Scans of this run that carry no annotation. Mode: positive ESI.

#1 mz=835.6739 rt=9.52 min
+++ 20-100% at m/z 184.076, 835.672, 766.582, 430.918, 697.530, 226.952, 207.998, 767.608, 362.935, 649.530, 709.500, 767.568, 833.583, 696.658, 747.481, 442.302.
++ 5-20% at m/z 651.518, 638.460, 652.610, 676.300, 498.951, 123.041, 361.279, 630.537, 777.621, 789.554, 768.598, 772.552, 647.577, 749.514, 146.996, 200.955, 614.681, 222.021, 600.548, 691.753.

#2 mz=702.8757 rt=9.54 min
+++ 20-100% at m/z 226.956, 339.293, 340.291, 362.934, 184.074.
++ 5-20% at m/z 364.267, 313.282, 165.161, 175.959, 431.859, 140.148, 515.481, 309.901, 265.254, 494.139, 95.086, 111.119, 234.160, 266.268, 482.822, 135.114, 279.268, 341.330, 218.913, 564.557, 639.791, 235.246, 419.267, 453.984, 430.916, 697.476, 155.009, 294.941, 392.330, 640.486, 198.060.

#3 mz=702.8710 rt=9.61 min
+++ 20-100% at m/z 226.953, 339.295, 362.925, 563.545, 294.935, 266.257, 340.296, 135.117.
++ 5-20% at m/z 438.309, 561.536, 338.285, 366.253, 281.274, 156.022, 266.284, 433.013, 562.533, 639.494, 337.290, 341.297, 504.769, 97.062, 184.078, 669.480, 177.160, 227.958, 149.132, 304.283, 315.112, 343.860, 158.962, 437.930, 489.369, 431.921, 338.937, 458.853.

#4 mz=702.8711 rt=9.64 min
+++ 20-100% at m/z 226.951, 339.294, 362.931, 184.073, 340.295, 294.948, 364.268, 158.963, 135.010, 279.276.
++ 5-20% at m/z 562.535, 125.098, 185.087, 291.914, 334.318, 565.563, 200.955, 561.557, 339.039, 497.925, 700.385, 266.283, 417.269, 341.299, 228.970, 375.937, 419.257, 365.279, 181.161, 265.258, 292.924, 564.588, 468.344, 237.026, 109.099, 136.123.

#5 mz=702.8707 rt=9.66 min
+++ 20-100% at m/z 339.294, 226.954, 184.075, 340.297.
++ 5-20% at m/z 337.277, 362.931, 313.275, 364.266, 563.538, 191.177, 313.951, 660.279, 158.962, 244.965, 430.922, 111.113, 141.161, 177.157, 336.935, 354.972, 227.959, 561.522, 280.272, 308.299, 583.508, 167.147, 121.102, 125.098, 164.038, 228.963, 393.253, 135.115, 294.945, 562.514, 485.537, 346.249.

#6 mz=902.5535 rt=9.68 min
+++ 20-100% at m/z 766.583, 767.578, 362.929, 226.951, 836.734, 175.943, 837.680, 713.529, 828.783, 769.583, 430.934, 776.576, 200.955, 366.192, 756.095, 158.972, 608.884, 654.885, 698.527, 764.788, 835.675, 836.679, 267.082, 697.528, 498.893, 594.802, 702.768, 810.783, 448.223, 832.575, 833.597, 709.543, 752.843, 806.578, 106.953, 422.939.

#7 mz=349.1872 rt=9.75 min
+++ 20-100% at m/z 349.186, 333.158, 212.146.
++ 5-20% at m/z 301.875.

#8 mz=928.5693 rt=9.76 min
+++ 20-100% at m/z 792.596, 793.602, 226.955, 864.505, 926.704, 733.521, 583.965, 712.589, 794.586, 502.906, 796.302, 775.553, 448.952, 522.863, 655.878, 796.549, 857.590, 226.860, 860.620, 904.867, 184.082, 449.298, 790.640, 925.075, 509.295, 516.927, 650.883, 786.197, 790.590, 836.680, 203.068, 308.900, 448.906, 858.606, 731.536, 763.848.

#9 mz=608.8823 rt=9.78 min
+++ 20-100% at m/z 200.956, 336.944, 226.954, 135.008, 235.127, 320.857, 404.919, 107.966, 457.873, 265.963, 507.998, 422.857, 577.371, 158.967, 250.157, 589.441, 571.466, 298.919, 297.012, 573.843, 270.985, 281.929, 472.349, 580.800, 129.989, 588.770, 150.125, 282.277, 240.911, 545.330, 606.817, 308.904, 201.961, 543.231, 506.595.
++ 5-20% at m/z 495.286.

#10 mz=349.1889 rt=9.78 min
+++ 20-100% at m/z 349.186.
++ 5-20% at m/z 291.163, 347.260.

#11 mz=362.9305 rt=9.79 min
+++ 20-100% at m/z 226.956, 158.966, 203.062, 193.025, 282.885, 305.165, 226.109, 318.910, 276.154, 205.087, 261.170, 230.082, 227.025.
++ 5-20% at m/z 300.880, 128.106, 341.161.

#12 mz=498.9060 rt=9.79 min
+++ 20-100% at m/z 158.966, 226.956, 90.977, 123.043, 496.547, 497.201.
++ 5-20% at m/z 300.897, 322.879, 371.171, 184.076, 231.933, 383.183, 441.298, 456.320, 316.874, 485.274, 160.186.

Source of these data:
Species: Homo sapiens
Mass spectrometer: maXis
Material: sputum
Extract: ethyl acetate then methanol
Clinical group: cystic fibrosis
Method: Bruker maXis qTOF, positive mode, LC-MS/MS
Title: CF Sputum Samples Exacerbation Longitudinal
